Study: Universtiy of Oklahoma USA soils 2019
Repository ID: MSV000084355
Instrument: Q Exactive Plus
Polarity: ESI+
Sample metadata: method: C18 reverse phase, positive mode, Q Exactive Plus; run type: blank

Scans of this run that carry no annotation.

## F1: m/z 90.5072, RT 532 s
mass: 88.9403 88.0513 72.0813 63.0417
Relative intensity: 4.9 4.7 100.0 4.9

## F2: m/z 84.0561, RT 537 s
mass: 84.0560 60.0480 57.0535 56.0502
Relative intensity: 100.0 2.5 21.8 51.9

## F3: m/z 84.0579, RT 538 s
mass: 84.0560 68.9662 57.0535 56.0502 54.0702
Relative intensity: 100.0 3.2 23.5 40.6 2.8

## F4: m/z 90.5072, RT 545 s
mass: 72.0813 72.0445 71.9922 67.0138
Relative intensity: 100.0 5.2 5.0 6.2

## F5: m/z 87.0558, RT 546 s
mass: 87.0556 70.0657 59.0610
Relative intensity: 27.0 100.0 18.8

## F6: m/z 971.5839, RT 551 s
mass: 971.5836 938.5858 897.5078 734.4369 694.3669 677.3887 413.2295 369.2029 301.1766 219.1739
Relative intensity: 97.2 100.0 14.8 11.7 12.3 15.6 12.3 34.3 24.4 37.6

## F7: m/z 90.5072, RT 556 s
mass: 72.0813 72.0448 70.0658
Relative intensity: 100.0 6.2 6.8

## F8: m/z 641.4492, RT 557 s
mass: 641.4495 477.3179 417.2967 365.1927 335.1954 317.1865 205.1698 171.0649 153.0545 125.0597
Relative intensity: 95.0 100.0 9.7 13.2 33.5 19.0 11.0 38.0 9.4 11.6

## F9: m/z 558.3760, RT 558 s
mass: 558.3706 446.2524 386.2290 274.1050 234.1112 216.0998 213.0739 178.9361 53.0169
Relative intensity: 100.0 3.5 4.4 4.3 3.4 3.3 3.8 3.1 2.9

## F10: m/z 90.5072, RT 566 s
mass: 72.0812 72.0447 59.0371 58.0295
Relative intensity: 100.0 8.0 5.1 5.2

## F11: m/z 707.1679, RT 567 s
mass: 707.1656 514.4133 493.5348 179.0913
Relative intensity: 100.0 3.2 3.2 3.1

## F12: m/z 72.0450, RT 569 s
mass: 72.0449 57.0580 56.0502 55.0549 55.0185 54.0345 53.0392
Relative intensity: 56.8 32.4 6.2 100.0 8.7 7.5 5.1

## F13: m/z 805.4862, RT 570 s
mass: 563.2267 527.2997 471.2368 415.1742 163.1115 159.0802 149.0595 147.0802 107.0493 83.0495
Relative intensity: 10.5 21.4 24.7 38.5 100.0 5.4 17.1 16.6 68.7 21.8

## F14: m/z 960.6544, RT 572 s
mass: 731.4125 637.2980 581.2368 527.2999 471.2368 415.1742 219.1741 163.1115 107.0494 83.0495
Relative intensity: 30.9 42.3 56.7 76.4 58.0 58.9 39.4 100.0 62.6 28.3

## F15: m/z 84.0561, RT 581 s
mass: 84.0562 67.0297 57.0535 56.0502
Relative intensity: 55.6 2.3 100.0 53.4

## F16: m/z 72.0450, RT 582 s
mass: 72.0449 57.0580 56.0502 55.0549 55.0185 54.0345 53.0394
Relative intensity: 57.8 36.7 8.5 100.0 9.8 5.3 5.0

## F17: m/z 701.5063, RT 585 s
mass: 701.5046 589.3826 488.2988 460.3025 459.3174 431.2501 376.1731 375.1875 347.1923 320.1845
Relative intensity: 100.0 6.2 3.0 2.4 24.1 6.3 11.2 21.3 3.1 3.2

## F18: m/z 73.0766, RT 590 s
mass: 73.0765 56.0502
Relative intensity: 100.0 66.4

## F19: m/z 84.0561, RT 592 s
mass: 84.0562 67.0548 67.0297 57.0535 56.0502
Relative intensity: 58.9 3.3 4.0 100.0 55.6

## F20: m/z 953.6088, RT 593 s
mass: 953.6074 931.3572 675.4229 595.2703 463.2000 398.3087 289.9733 232.1326 219.1741 203.1431
Relative intensity: 100.0 1.6 2.5 1.6 1.6 1.6 1.6 1.7 67.7 13.3

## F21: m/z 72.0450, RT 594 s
mass: 72.0449 70.0656 57.0580 56.0501 55.0549 55.0185 54.0346 53.0393
Relative intensity: 49.1 3.8 35.1 7.6 100.0 9.9 4.5 2.9

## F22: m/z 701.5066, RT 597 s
mass: 701.5065 589.3814 477.2593 460.3034 459.3185 432.2362 431.2511 376.1742 375.1880 302.1724
Relative intensity: 100.0 7.7 2.4 5.5 15.1 2.7 5.2 4.3 15.5 3.0

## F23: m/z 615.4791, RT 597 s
mass: 497.3815 469.3490 337.2336 309.2018 209.1501 193.1193 179.1040 177.0881 96.0559 57.0705
Relative intensity: 10.2 18.2 20.3 13.0 2.1 56.4 6.7 100.0 7.8 5.7

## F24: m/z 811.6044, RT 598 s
mass: 436.2322 380.1694 362.1588 338.1593 316.1541 298.1430 288.1588 270.1482 244.1688 242.1534
Relative intensity: 79.8 100.0 86.0 25.5 28.2 19.6 30.2 35.9 20.4 31.6

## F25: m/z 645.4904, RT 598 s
mass: 469.3502 397.2901 337.2354 309.2030 265.1768 209.1521 193.1195 177.0881 96.0560 57.0706
Relative intensity: 14.4 4.7 18.6 11.1 11.7 3.5 45.9 100.0 9.2 4.0

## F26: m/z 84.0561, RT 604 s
mass: 84.0562 67.0548 67.0296 57.0535 56.0502
Relative intensity: 73.0 3.0 4.7 100.0 57.8

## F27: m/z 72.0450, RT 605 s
mass: 72.0449 70.0657 57.0580 56.0501 55.0549 55.0185 54.0345 53.0392
Relative intensity: 52.3 3.7 38.8 7.3 100.0 11.9 3.5 3.7

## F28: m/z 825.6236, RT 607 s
mass: 464.2981 352.1746 334.1639 316.1537 306.1690 288.1591 270.1482 260.1636 243.1380 242.1535
Relative intensity: 8.3 100.0 57.6 9.7 14.2 20.0 16.1 10.6 9.5 25.2

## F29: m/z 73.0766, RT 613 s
mass: 73.0765 58.0614 56.0582 56.0502
Relative intensity: 100.0 1.2 6.8 54.1

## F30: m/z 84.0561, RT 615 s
mass: 84.0562 67.0547 67.0296 57.0535 56.0502
Relative intensity: 76.6 4.6 4.0 100.0 56.2

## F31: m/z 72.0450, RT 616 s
mass: 72.0449 70.0656 57.0580 56.0502 55.0549 55.0186 54.0345 53.0394
Relative intensity: 52.1 5.3 40.6 6.3 100.0 15.6 5.3 4.4

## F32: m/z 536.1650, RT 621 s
mass: 415.0362 344.9750 299.0610 283.0296 281.0496 167.0551 149.0445 114.0735 91.0577 73.0474
Relative intensity: 19.6 20.3 100.0 17.1 16.0 40.1 20.8 12.6 38.9 19.1

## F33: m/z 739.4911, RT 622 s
mass: 739.4827 575.4281 463.2983 308.1480 280.1510 264.1571 244.1304 216.1379 188.1422 57.0702
Relative intensity: 100.0 43.8 11.8 24.4 2.6 3.5 3.4 4.3 2.8 2.8

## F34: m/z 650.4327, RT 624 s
mass: 636.7578 607.3896 551.3293 495.2650 439.2019 383.1406 327.0765 297.2274 250.9010 57.0706
Relative intensity: 6.6 78.3 81.7 59.5 86.2 71.3 100.0 5.8 5.8 49.6

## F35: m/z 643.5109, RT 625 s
mass: 497.3806 409.2932 337.2339 209.1502 193.1195 179.1039 177.0881 96.0561 69.0453 57.0705
Relative intensity: 29.6 2.7 38.8 4.7 68.8 8.8 100.0 10.7 2.5 5.6

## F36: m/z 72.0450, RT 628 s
mass: 72.0449 70.0657 57.0580 56.0501 55.0549 55.0186 54.0346
Relative intensity: 88.0 6.4 38.8 6.7 100.0 21.1 8.7

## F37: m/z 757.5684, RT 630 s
mass: 757.5663 645.4455 515.3814 432.2335 431.2508 403.2583 376.2458 358.2344 320.1098 319.1252
Relative intensity: 100.0 3.8 26.5 21.7 33.8 9.6 13.9 9.8 9.9 16.3

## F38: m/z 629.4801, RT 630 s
mass: 586.4379 530.3748 474.3118 418.2502 362.1874 306.1250 250.0622 226.0992 170.0366 57.0705
Relative intensity: 100.0 52.4 83.6 75.7 53.2 42.2 45.8 5.6 16.8 29.1

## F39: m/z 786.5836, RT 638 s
mass: 786.5836 674.4595 636.8325 562.3337 544.3218 450.2093 432.1974 369.2271 107.0493 80.0239
Relative intensity: 100.0 16.7 3.2 27.9 5.9 20.8 5.5 4.3 12.7 4.0

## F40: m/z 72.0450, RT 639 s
mass: 72.0449 70.0656 57.0580 56.0501 55.0549 55.0185 54.0345 53.0393
Relative intensity: 43.7 4.0 41.4 8.4 100.0 17.6 3.2 3.7

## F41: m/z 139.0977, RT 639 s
mass: 139.0977 122.0714 112.0869 98.0717 98.0477 97.0763 96.0810 72.0814 70.0656 56.0502
Relative intensity: 100.0 53.8 16.4 16.9 18.3 34.7 16.2 13.7 16.3 22.4

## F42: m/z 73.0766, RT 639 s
mass: 73.0765 58.0613 56.0502
Relative intensity: 100.0 1.5 64.7

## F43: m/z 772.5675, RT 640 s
mass: 772.5663 519.3626 407.2384 391.2810 335.2189 285.0956 279.1557 267.0855 249.0752 221.0809
Relative intensity: 100.0 16.9 10.8 78.2 37.9 11.9 9.7 15.2 10.8 20.6

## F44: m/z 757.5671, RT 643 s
mass: 757.5662 645.4432 515.3826 432.2331 431.2513 404.2415 376.2444 358.2370 320.1093 319.1265
Relative intensity: 100.0 11.0 32.2 31.8 47.4 11.7 23.7 20.3 10.9 25.7

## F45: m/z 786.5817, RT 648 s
mass: 786.5823 674.4587 562.3351 544.3199 506.2742 450.2067 432.1994 341.1217 235.0951 107.0494
Relative intensity: 100.0 14.7 22.0 5.3 4.1 18.1 14.4 5.3 3.9 3.9

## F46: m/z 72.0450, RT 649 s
mass: 72.0449 70.0657 57.0580 56.0501 55.0549 55.0185 54.0345 53.0392
Relative intensity: 41.5 5.3 42.0 6.8 100.0 19.1 3.2 3.2

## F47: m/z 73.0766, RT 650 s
mass: 73.0765 56.0502
Relative intensity: 100.0 76.7

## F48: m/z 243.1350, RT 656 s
mass: 243.1346 220.1194 202.1087 179.0930 177.1137 161.0818 120.0557 106.9506 93.0449 56.0502
Relative intensity: 44.0 54.4 91.1 22.1 5.5 100.0 8.6 5.7 7.7 5.0

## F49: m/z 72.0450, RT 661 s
mass: 72.0449 70.0656 57.0580 56.0502 55.0549 55.0186 54.0346 53.0393
Relative intensity: 48.8 5.6 42.2 9.4 100.0 24.4 4.0 4.3

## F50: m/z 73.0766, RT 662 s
mass: 73.0765 58.0611 56.0502
Relative intensity: 100.0 2.3 80.0

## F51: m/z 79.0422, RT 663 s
mass: 79.0420 66.0345 52.0189
Relative intensity: 13.4 2.6 100.0

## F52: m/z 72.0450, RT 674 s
mass: 72.0449 70.0656 57.0580 56.0502 55.0549 55.0185 53.0393
Relative intensity: 39.2 3.5 36.5 7.1 100.0 21.1 3.3

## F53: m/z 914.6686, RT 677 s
mass: 914.6661 690.4152 560.2792 391.2799 311.1113 293.1707 293.1014 247.0959 219.1011 201.0897
Relative intensity: 100.0 10.2 10.2 12.6 61.9 15.6 14.7 18.4 12.8 8.9

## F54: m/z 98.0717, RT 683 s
mass: 98.0715 81.0702 81.0452 71.0690 71.0609 70.0657 57.0535 57.0454 56.0502 54.0345
Relative intensity: 100.0 1.1 17.4 2.6 5.3 2.8 3.1 14.5 7.0 4.5

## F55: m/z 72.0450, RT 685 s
mass: 72.0449 70.0658 57.0580 56.0502 55.0549 55.0185 54.0345 53.0392
Relative intensity: 47.3 5.5 41.9 7.1 100.0 27.8 3.9 4.2

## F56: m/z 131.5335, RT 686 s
mass: 117.0572 105.0444 93.9084 91.0298 86.0968 72.0814 69.0703
Relative intensity: 2.6 2.5 2.1 2.2 100.0 3.0 4.1

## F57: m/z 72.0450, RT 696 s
mass: 72.0449 70.0657 57.0580 56.0502 55.0549 55.0185 54.0345 53.0393
Relative intensity: 38.9 3.8 41.2 7.2 100.0 26.1 2.6 3.3

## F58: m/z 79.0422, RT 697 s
mass: 79.0421 66.0345 63.9982 52.0189
Relative intensity: 14.9 3.2 2.8 100.0

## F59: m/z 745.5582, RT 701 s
mass: 745.5563 633.4326 521.3090 409.1824 339.0429 297.0567 256.9729 232.0390 231.2097 85.9624
Relative intensity: 100.0 8.9 19.2 15.1 2.1 2.4 2.1 2.2 2.1 1.7

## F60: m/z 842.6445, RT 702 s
mass: 842.6442 774.2223 730.5192 618.3951 600.3891 506.2742 488.2587 394.1476 376.1363 369.2273
Relative intensity: 100.0 2.1 9.7 29.0 2.4 17.9 13.7 8.2 7.3 3.1
